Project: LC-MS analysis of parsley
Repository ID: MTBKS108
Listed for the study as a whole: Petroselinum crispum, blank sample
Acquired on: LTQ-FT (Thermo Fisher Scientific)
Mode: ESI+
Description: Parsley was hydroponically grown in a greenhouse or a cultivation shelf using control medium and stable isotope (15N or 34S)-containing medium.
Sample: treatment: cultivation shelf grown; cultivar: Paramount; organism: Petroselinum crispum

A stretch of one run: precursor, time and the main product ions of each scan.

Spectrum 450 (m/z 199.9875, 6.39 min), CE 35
peaks:
- [158.8634, 999]

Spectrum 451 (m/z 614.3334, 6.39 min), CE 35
peaks:
- [568.4370, 999]
- [602.5212, 446]
- [550.3961, 404]
- [364.9978, 285]
- [597.5597, 279]
- [330.3998, 200]
- [375.0251, 190]
- [572.5483, 190]
- [457.3884, 178]
- [588.0023, 178]
- [584.6154, 154]
- [553.2685, 135]
- [501.5684, 130]
- [595.9047, 103]
- [521.1899, 73]
- [539.7878, 61]

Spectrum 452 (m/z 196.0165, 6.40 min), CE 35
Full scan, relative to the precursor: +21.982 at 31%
peaks:
- [154.9424, 999]
- [138.0704, 581]
- [139.0733, 94]
- [178.0809, 73]
- [152.0462, 46]
- [172.8929, 40]
- [168.0884, 21]

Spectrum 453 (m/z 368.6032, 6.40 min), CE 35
peaks:
- [327.2013, 999]
- [351.0822, 164]
- [327.9852, 163]
- [350.2835, 132]
- [323.2438, 130]
- [345.8682, 108]
- [322.0009, 73]
- [344.8537, 63]
- [177.1576, 57]
- [324.8752, 51]
- [357.0784, 41]
- [280.0372, 36]
- [308.1268, 33]
- [355.7320, 29]
- [281.0626, 27]
- [305.3779, 27]
- [347.7209, 26]
- [314.2278, 26]
- [348.4318, 26]
- [321.1896, 22]

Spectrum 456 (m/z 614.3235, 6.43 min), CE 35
peaks:
- [595.9559, 999]
- [573.0820, 511]
- [570.8190, 430]
- [596.9647, 418]
- [479.2635, 358]
- [590.0810, 319]
- [599.6566, 288]
- [591.4654, 284]
- [567.7792, 229]
- [550.2840, 201]
- [586.9101, 194]
- [574.8546, 192]
- [353.1096, 186]
- [364.9791, 186]
- [440.9495, 172]
- [469.9834, 136]
- [533.7171, 127]
- [501.0101, 91]
- [525.7061, 86]
- [579.6520, 71]

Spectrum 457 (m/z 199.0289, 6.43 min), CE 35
peaks:
- [157.9073, 999]
- [97.0543, 215]
- [82.9516, 207]
- [111.0974, 130]
- [121.0607, 127]
- [81.0490, 120]
- [107.0695, 108]
- [68.9650, 100]
- [92.9708, 95]
- [95.1028, 85]
- [181.0237, 65]
- [128.1648, 62]
- [114.1214, 58]
- [100.0555, 51]
- [66.9011, 46]
- [72.0374, 43]
- [180.1476, 40]
- [109.0552, 37]
- [139.1390, 35]
- [98.0461, 33]
- [125.1325, 32]
- [163.1454, 32]

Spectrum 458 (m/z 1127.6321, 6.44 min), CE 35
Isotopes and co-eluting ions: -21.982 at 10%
peaks:
- [1114.1451, 999]
- [1079.0226, 851]
- [1064.9106, 626]
- [1115.5615, 169]

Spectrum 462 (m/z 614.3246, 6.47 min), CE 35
peaks:
- [591.5384, 999]
- [601.9875, 804]
- [587.3519, 340]
- [543.7519, 322]
- [534.1418, 280]
- [596.0737, 205]
- [598.8599, 190]
- [578.9351, 188]
- [568.8510, 175]
- [589.0311, 152]
- [316.3809, 151]
- [461.9554, 136]
- [455.1180, 111]
- [268.9486, 99]

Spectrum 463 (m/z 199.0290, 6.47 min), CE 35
peaks:
- [157.9401, 999]
- [97.0364, 231]
- [120.9531, 141]
- [83.0692, 140]
- [111.0448, 127]
- [95.0392, 117]
- [68.9933, 111]
- [106.9784, 110]
- [81.0299, 95]
- [93.0227, 89]
- [99.9968, 86]
- [114.0682, 59]
- [86.0264, 56]
- [181.0378, 53]
- [78.9667, 48]
- [128.0183, 47]
- [72.0144, 40]
- [125.0990, 37]
- [135.1163, 35]
- [66.9668, 35]
- [85.0195, 23]
- [171.0721, 22]

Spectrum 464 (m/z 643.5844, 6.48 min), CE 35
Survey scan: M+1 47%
peaks:
- [634.4961, 999]
- [624.7957, 599]
- [582.6994, 437]
- [622.3941, 303]
- [623.7402, 287]
- [585.5778, 275]
- [607.0281, 262]
- [554.0859, 251]
- [495.9584, 232]
- [563.2541, 165]
- [597.2346, 121]
- [316.2687, 91]
- [636.6578, 91]

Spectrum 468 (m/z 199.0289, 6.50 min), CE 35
peaks:
- [157.8877, 999]
- [82.9504, 224]
- [97.0530, 198]
- [111.1023, 163]
- [121.0306, 157]
- [95.0287, 127]
- [68.9357, 127]
- [93.0015, 125]
- [81.0494, 113]
- [114.0993, 111]
- [107.0377, 108]
- [100.0452, 79]
- [128.0393, 66]
- [181.0396, 61]
- [78.9286, 52]
- [86.0951, 50]
- [72.0329, 50]
- [163.0212, 45]
- [125.1562, 44]
- [96.0138, 33]
- [180.1767, 33]
- [142.0744, 29]

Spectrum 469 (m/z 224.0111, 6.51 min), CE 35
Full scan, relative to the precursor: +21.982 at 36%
peaks:
- [182.8592, 999]
- [207.0183, 312]
- [207.9744, 279]
- [200.8872, 168]
- [206.1350, 146]
- [151.8837, 115]
- [209.1712, 87]
- [195.2269, 72]
- [204.8190, 58]
- [123.1033, 43]
- [154.0501, 26]
- [178.1123, 25]
- [121.0217, 24]
- [201.8195, 22]
- [132.1031, 21]

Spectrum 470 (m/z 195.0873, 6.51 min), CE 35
peaks:
- [137.9910, 999]
- [177.0632, 98]
- [151.0848, 64]
- [153.9587, 59]
- [133.0553, 48]
- [153.1657, 48]
- [163.0335, 43]
- [110.0952, 36]
- [135.0667, 31]
- [174.1413, 30]
- [89.0190, 26]
- [166.9664, 24]

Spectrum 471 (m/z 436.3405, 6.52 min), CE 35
peaks:
- [391.1195, 999]
- [394.8555, 94]
- [395.7909, 49]
- [369.9095, 45]
- [417.8000, 39]
- [278.9186, 34]
- [148.8591, 30]
- [260.8438, 26]
- [390.0017, 25]
- [375.2429, 23]

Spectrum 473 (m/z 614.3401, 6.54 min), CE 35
peaks:
- [593.7859, 999]
- [603.9896, 799]
- [567.7782, 710]
- [596.2359, 482]
- [598.6449, 480]
- [431.4985, 442]
- [607.2264, 429]
- [611.9355, 413]
- [490.2081, 313]
- [533.5734, 293]
- [604.6748, 255]
- [587.7127, 221]
- [468.9484, 216]
- [443.8301, 202]
- [524.3133, 188]
- [559.0591, 181]
- [578.0745, 181]
- [597.0970, 161]
- [586.5385, 156]
- [554.3536, 138]
- [573.4539, 128]
- [542.7538, 116]

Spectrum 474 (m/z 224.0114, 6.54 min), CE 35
peaks:
- [182.9695, 999]
- [208.0814, 269]
- [207.1129, 228]
- [152.8404, 155]
- [206.0832, 82]
- [195.0457, 64]
- [209.0902, 51]
- [205.0833, 50]
- [167.0085, 46]
- [93.9371, 35]
- [149.0861, 35]
- [177.8676, 32]
- [168.0941, 31]
- [200.8020, 24]
- [193.9803, 22]
- [180.0897, 21]

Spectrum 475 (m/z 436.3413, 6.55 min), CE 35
peaks:
- [391.2281, 999]
- [417.9594, 136]
- [395.1936, 126]
- [149.0780, 43]
- [315.8455, 32]
- [395.9992, 30]
- [288.1162, 27]
- [323.9885, 26]
- [412.4456, 22]
- [337.0327, 21]
- [279.1464, 20]

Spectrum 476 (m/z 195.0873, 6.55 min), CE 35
peaks:
- [137.9882, 999]
- [177.0406, 161]
- [153.8732, 69]
- [151.1622, 65]
- [109.9618, 34]
- [132.9824, 31]
- [167.0266, 25]
- [88.9747, 25]
- [148.9501, 23]
- [163.1027, 21]

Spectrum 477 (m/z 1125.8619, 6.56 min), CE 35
peaks:
- [1021.3052, 999]
- [1079.6884, 740]
- [893.9585, 290]

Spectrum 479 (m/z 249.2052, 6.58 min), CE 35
peaks:
- [173.1539, 999]
- [114.9470, 292]
- [230.9542, 222]
- [116.9035, 114]
- [202.9707, 90]
- [193.1861, 71]
- [207.8379, 59]
- [132.9755, 39]
- [221.1489, 34]
- [229.2336, 25]

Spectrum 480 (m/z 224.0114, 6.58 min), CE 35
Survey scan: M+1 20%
peaks:
- [182.9029, 999]
- [208.0627, 279]
- [207.0697, 204]
- [153.1179, 148]
- [200.8146, 143]
- [206.0674, 104]
- [152.0662, 59]
- [167.9769, 46]
- [196.1608, 43]
- [139.1672, 41]
- [181.1310, 36]
- [178.1828, 33]
- [188.0960, 32]
- [210.0547, 29]

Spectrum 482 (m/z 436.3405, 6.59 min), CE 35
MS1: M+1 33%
peaks:
- [391.1318, 999]
- [394.7724, 149]
- [390.4451, 143]
- [149.0154, 89]
- [260.9237, 61]
- [419.0460, 47]
- [426.0598, 37]
- [408.8500, 34]
- [418.2151, 31]
- [400.1967, 28]
- [412.9868, 25]
- [133.1751, 23]
- [411.7469, 22]

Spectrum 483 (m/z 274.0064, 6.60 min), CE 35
peaks:
- [232.8889, 999]
- [256.0188, 757]
- [255.2247, 455]
- [217.1547, 309]
- [230.1030, 199]
- [161.0803, 197]
- [218.0914, 188]
- [231.1600, 125]
- [228.0232, 119]
- [201.9627, 97]
- [190.1548, 94]
- [153.1261, 86]
- [203.0745, 81]
- [150.9967, 76]
- [252.9229, 74]
- [239.1904, 73]
- [256.7206, 71]
- [260.2759, 64]
- [237.8589, 62]
- [246.0759, 62]
- [259.2462, 61]
- [198.9695, 50]

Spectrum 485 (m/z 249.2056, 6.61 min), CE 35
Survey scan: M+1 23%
peaks:
- [172.9901, 999]
- [115.0596, 270]
- [231.0087, 263]
- [117.0031, 139]
- [203.0720, 128]
- [207.8951, 122]
- [175.0443, 101]
- [193.0074, 97]
- [100.8731, 66]
- [133.1292, 38]
- [207.0639, 38]
- [221.2462, 32]
- [225.7416, 30]
- [209.0503, 30]
- [189.0333, 30]
- [205.1511, 23]

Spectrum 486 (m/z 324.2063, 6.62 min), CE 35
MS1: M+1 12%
peaks:
- [269.2532, 999]
- [268.1766, 527]
- [213.1804, 29]
- [306.9571, 24]

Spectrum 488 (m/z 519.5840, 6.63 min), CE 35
peaks:
- [501.8255, 999]
- [500.2925, 658]
- [477.9805, 630]
- [489.8436, 405]
- [483.1755, 287]
- [511.7524, 277]
- [233.0775, 258]
- [281.2083, 138]
- [325.3101, 126]
- [478.9056, 107]
- [395.2298, 91]
- [401.0562, 65]
- [503.0576, 57]
- [472.8333, 48]
- [332.0636, 39]
- [294.1769, 26]

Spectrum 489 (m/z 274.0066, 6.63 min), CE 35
peaks:
- [233.0505, 999]
- [256.0514, 388]
- [255.1971, 296]
- [230.0469, 198]
- [251.1779, 147]
- [228.2800, 120]
- [245.0651, 116]
- [135.0387, 86]
- [253.0583, 83]
- [231.1086, 77]
- [227.2621, 75]
- [203.1011, 72]
- [187.8595, 71]
- [246.1689, 68]
- [203.8926, 59]
- [173.1611, 51]
- [159.9979, 48]
- [148.1634, 45]
- [109.9300, 41]
- [263.0076, 38]
- [215.2528, 37]
- [170.9273, 37]

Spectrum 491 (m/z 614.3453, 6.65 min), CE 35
peaks:
- [596.0561, 999]
- [605.3806, 708]
- [581.8913, 509]
- [195.9934, 493]
- [597.4551, 464]
- [596.8090, 445]
- [573.0424, 244]
- [515.0371, 219]
- [602.0595, 216]
- [559.9904, 209]
- [554.1085, 197]
- [467.0663, 176]
- [534.5153, 142]
- [504.4467, 110]
- [330.2200, 77]
- [584.9813, 65]

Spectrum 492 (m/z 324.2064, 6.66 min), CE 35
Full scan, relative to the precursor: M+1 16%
peaks:
- [269.1513, 999]
- [268.2116, 490]
- [213.1528, 37]
- [211.9749, 31]
- [307.0217, 22]

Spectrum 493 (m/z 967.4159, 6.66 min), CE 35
peaks:
- [948.6990, 999]
- [922.8195, 784]
- [937.1708, 552]
- [431.3627, 334]

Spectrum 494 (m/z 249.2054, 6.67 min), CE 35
peaks:
- [172.9829, 999]
- [114.8812, 362]
- [231.0479, 179]
- [116.9405, 122]
- [174.9869, 116]
- [203.0407, 103]
- [208.0583, 101]
- [100.9575, 46]
- [220.9345, 38]
- [207.0436, 32]
- [205.0422, 32]
- [208.9047, 30]
- [193.1124, 30]
- [191.1258, 23]
- [189.0301, 22]

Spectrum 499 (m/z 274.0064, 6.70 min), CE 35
peaks:
- [232.9187, 999]
- [256.0484, 314]
- [228.0471, 264]
- [250.7863, 252]
- [229.9868, 150]
- [213.1807, 134]
- [203.1462, 111]
- [255.1344, 110]
- [175.0482, 105]
- [257.1233, 94]
- [246.1610, 91]
- [213.9792, 64]
- [171.8584, 60]
- [216.1362, 54]
- [201.1623, 46]
- [129.1504, 41]
- [148.1131, 40]
- [247.1771, 39]
- [109.1061, 37]
- [177.0340, 37]
- [201.8747, 36]
- [214.9603, 33]

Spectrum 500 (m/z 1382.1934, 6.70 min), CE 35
peaks:
- [1327.3893, 999]

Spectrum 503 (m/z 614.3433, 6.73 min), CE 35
peaks:
- [595.6061, 999]
- [570.8069, 931]
- [596.4146, 807]
- [576.6326, 763]
- [572.7565, 625]
- [583.1470, 613]
- [605.8345, 489]
- [597.5540, 432]
- [609.4793, 403]
- [604.9319, 399]
- [535.0039, 326]
- [514.1893, 259]
- [506.6546, 256]
- [525.6297, 249]
- [390.4798, 203]
- [397.3169, 145]
- [532.9733, 126]
- [574.0878, 126]
- [329.3600, 109]
- [554.7797, 100]

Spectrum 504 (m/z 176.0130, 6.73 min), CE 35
peaks:
- [157.8896, 999]
- [134.9932, 278]
- [129.8378, 154]
- [147.9826, 121]
- [153.0627, 57]
- [133.9668, 44]
- [120.0699, 41]
- [154.1619, 22]

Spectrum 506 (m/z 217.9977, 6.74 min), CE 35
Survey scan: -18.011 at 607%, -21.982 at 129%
peaks:
- [176.8850, 999]
- [199.9023, 866]
- [194.8682, 291]
- [199.2055, 175]
- [171.9036, 127]
- [202.0030, 76]
- [173.9182, 68]
- [202.8831, 61]
- [155.0422, 40]
- [190.0272, 26]
- [156.1206, 23]
- [188.0363, 22]
- [200.9291, 21]
- [189.0510, 21]

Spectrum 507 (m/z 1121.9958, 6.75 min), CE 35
peaks:
- [990.1954, 999]
- [878.1914, 304]
- [890.0640, 262]
- [991.1753, 193]
- [778.1317, 127]
- [891.2032, 74]
- [879.1934, 71]
- [971.0488, 55]
- [767.1914, 50]
- [877.5890, 48]
- [779.1537, 35]
- [555.0825, 29]
- [666.2508, 28]
- [677.8917, 26]
- [646.2277, 22]
- [666.9775, 21]

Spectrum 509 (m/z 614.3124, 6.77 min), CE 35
peaks:
- [567.9649, 999]
- [596.8592, 966]
- [595.8284, 666]
- [533.7695, 446]
- [572.3648, 294]
- [571.6516, 293]
- [586.1227, 254]
- [568.5865, 225]
- [527.0284, 168]
- [597.4715, 147]
- [503.3038, 127]
- [333.0875, 112]
- [537.9402, 111]
- [450.1938, 83]
- [467.2891, 71]

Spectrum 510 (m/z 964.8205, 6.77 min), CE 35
peaks:
- [819.1271, 999]
- [926.7961, 998]
- [894.7352, 706]
- [913.5738, 566]
- [920.7420, 245]
- [946.4593, 208]
- [900.5300, 191]
- [885.9130, 159]

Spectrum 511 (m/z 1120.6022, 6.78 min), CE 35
peaks:
- [990.1887, 999]
- [543.1205, 394]
- [666.1241, 367]

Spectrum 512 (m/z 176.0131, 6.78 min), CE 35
peaks:
- [157.8793, 999]
- [135.0060, 376]
- [130.0153, 145]
- [148.1014, 138]
- [152.9300, 71]
- [166.2002, 28]
- [166.9578, 27]
- [119.9796, 26]

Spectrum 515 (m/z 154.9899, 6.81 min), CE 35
peaks:
- [113.8778, 999]

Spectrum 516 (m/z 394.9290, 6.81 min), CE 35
peaks:
- [353.7223, 999]
- [376.9259, 707]
- [359.1302, 475]
- [339.0974, 443]
- [148.9960, 429]
- [371.8767, 370]
- [201.0950, 353]
- [349.2824, 347]
- [377.6736, 266]
- [375.9290, 246]
- [219.2496, 241]
- [381.3289, 211]
- [265.1825, 198]
- [321.0217, 178]
- [390.7616, 153]
- [224.9144, 134]
- [367.0783, 69]
- [340.3453, 53]
- [308.1768, 52]

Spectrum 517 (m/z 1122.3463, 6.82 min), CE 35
peaks:
- [990.0883, 999]
- [890.1592, 504]
- [878.0701, 420]
- [991.1079, 312]
- [858.2656, 143]
- [890.9481, 118]
- [766.0797, 96]
- [778.1510, 88]
- [678.0969, 84]
- [666.1907, 78]
- [779.0449, 67]
- [758.0471, 65]
- [1008.2222, 61]
- [655.0598, 58]
- [790.3454, 42]
- [879.1301, 39]
- [775.8805, 34]
- [451.8905, 34]
- [646.1086, 24]

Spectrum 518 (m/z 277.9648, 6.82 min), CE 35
peaks:
- [235.2532, 999]
- [237.0081, 451]
- [236.2983, 232]
- [260.0651, 184]
- [259.2811, 181]
- [255.1519, 47]
- [250.1759, 45]
- [231.1460, 36]
- [205.0322, 29]
- [232.1743, 22]

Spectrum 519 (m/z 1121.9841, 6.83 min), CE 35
peaks:
- [990.1078, 999]
- [890.1874, 392]
- [878.0853, 274]
- [777.9999, 95]
- [879.2338, 69]
- [858.1200, 62]
- [790.1627, 52]
- [991.1582, 51]
- [766.1429, 46]
- [970.1897, 33]
- [654.1018, 32]
- [908.0525, 29]
- [666.0817, 29]
- [1103.4806, 26]
- [646.1144, 23]
- [412.0719, 23]
- [678.0928, 21]

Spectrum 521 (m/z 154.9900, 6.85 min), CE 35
peaks:
- [113.8529, 999]

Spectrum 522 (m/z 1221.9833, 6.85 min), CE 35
peaks:
- [1090.1466, 999]
- [990.2256, 639]
- [878.0785, 276]
- [978.1434, 224]
- [890.1954, 190]
- [778.3306, 157]
- [991.3602, 123]
- [878.9835, 84]
- [779.3610, 75]
- [979.1389, 66]
- [766.2595, 66]
- [1091.0905, 60]
- [865.8817, 58]
- [976.1626, 33]
- [767.0704, 25]
- [870.3428, 25]
- [958.3424, 23]
- [667.0442, 22]
- [1148.6744, 21]
- [521.2137, 20]

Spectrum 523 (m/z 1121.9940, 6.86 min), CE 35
peaks:
- [990.0663, 999]
- [890.0488, 541]
- [878.0920, 332]
- [990.9752, 101]
- [891.2830, 85]
- [969.9534, 75]
- [665.9691, 64]
- [858.1951, 59]
- [767.3036, 53]
- [757.9753, 44]
- [1095.9236, 41]
- [778.0332, 38]
- [766.0122, 33]
- [879.0096, 25]
- [1091.4155, 22]

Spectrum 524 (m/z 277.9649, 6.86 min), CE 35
peaks:
- [235.1399, 999]
- [236.9741, 702]
- [236.1658, 271]
- [260.0046, 128]
- [219.1147, 77]
- [249.1782, 61]
- [259.2091, 51]
- [231.0640, 51]
- [231.8008, 46]
- [221.1922, 45]
- [175.1518, 34]
- [242.1031, 33]
- [265.8706, 27]
- [179.0865, 26]
- [222.0857, 24]
- [176.9382, 22]
- [233.2296, 21]

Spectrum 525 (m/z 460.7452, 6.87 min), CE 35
peaks:
- [419.2151, 999]
- [442.4692, 107]
- [174.0584, 67]
- [443.6635, 67]
- [448.8521, 50]
- [436.8486, 45]
- [417.2328, 34]
- [373.9577, 30]
- [424.1105, 20]

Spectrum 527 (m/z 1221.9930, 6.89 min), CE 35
peaks:
- [1090.0686, 999]
- [990.1453, 408]
- [878.0944, 166]
- [978.0084, 149]
- [979.0116, 143]
- [1091.2092, 111]
- [757.8367, 63]
- [879.0200, 54]
- [1204.3723, 54]
- [991.2983, 54]
- [890.0063, 51]
- [970.2778, 47]
- [1070.2030, 45]
- [777.7185, 43]
- [778.3926, 43]
- [555.0587, 24]
- [554.1676, 22]

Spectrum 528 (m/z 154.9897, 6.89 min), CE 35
peaks:
- [113.8616, 999]

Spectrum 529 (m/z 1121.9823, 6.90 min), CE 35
peaks:
- [990.0946, 999]
- [890.2656, 249]
- [878.2396, 202]
- [991.2073, 130]
- [778.0228, 77]
- [879.0345, 67]
- [666.2035, 58]
- [779.0769, 58]
- [646.2181, 45]
- [1099.1740, 45]
- [970.1056, 41]
- [790.1385, 35]
- [766.2988, 26]
- [745.8673, 25]
- [971.2418, 22]
- [891.1289, 20]
- [667.0252, 20]

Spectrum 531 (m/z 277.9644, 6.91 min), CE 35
peaks:
- [235.2019, 999]
- [236.7490, 901]
- [259.9412, 196]
- [259.0932, 108]
- [231.0606, 100]
- [249.7521, 71]
- [231.9753, 62]
- [163.1458, 35]
- [273.8837, 33]
- [218.9356, 30]
- [255.0075, 23]
- [204.0958, 22]
- [186.9243, 22]

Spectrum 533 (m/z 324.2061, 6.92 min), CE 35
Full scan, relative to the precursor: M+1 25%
peaks:
- [268.2081, 999]
- [212.0039, 29]

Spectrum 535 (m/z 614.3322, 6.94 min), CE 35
peaks:
- [605.6766, 999]
- [329.1577, 943]
- [595.9751, 935]
- [477.9398, 694]
- [261.0551, 664]
- [459.3345, 612]
- [460.3880, 404]
- [299.3169, 392]
- [521.7402, 364]
- [351.3773, 202]
- [549.9302, 130]

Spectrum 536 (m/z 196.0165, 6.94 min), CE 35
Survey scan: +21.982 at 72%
peaks:
- [154.9136, 999]
- [138.0497, 826]
- [139.0425, 163]
- [177.9412, 111]
- [151.9979, 61]
- [110.1150, 27]
- [168.0188, 27]
- [169.8678, 25]

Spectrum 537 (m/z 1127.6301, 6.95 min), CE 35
peaks:
- [1058.0920, 999]
- [1069.7635, 743]
- [1110.1877, 191]

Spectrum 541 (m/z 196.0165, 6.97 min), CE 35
peaks:
- [154.9436, 999]
- [137.9664, 731]
- [139.0449, 115]
- [178.0927, 80]
- [152.0496, 75]
- [150.9722, 30]
- [163.0668, 28]
- [110.1254, 27]
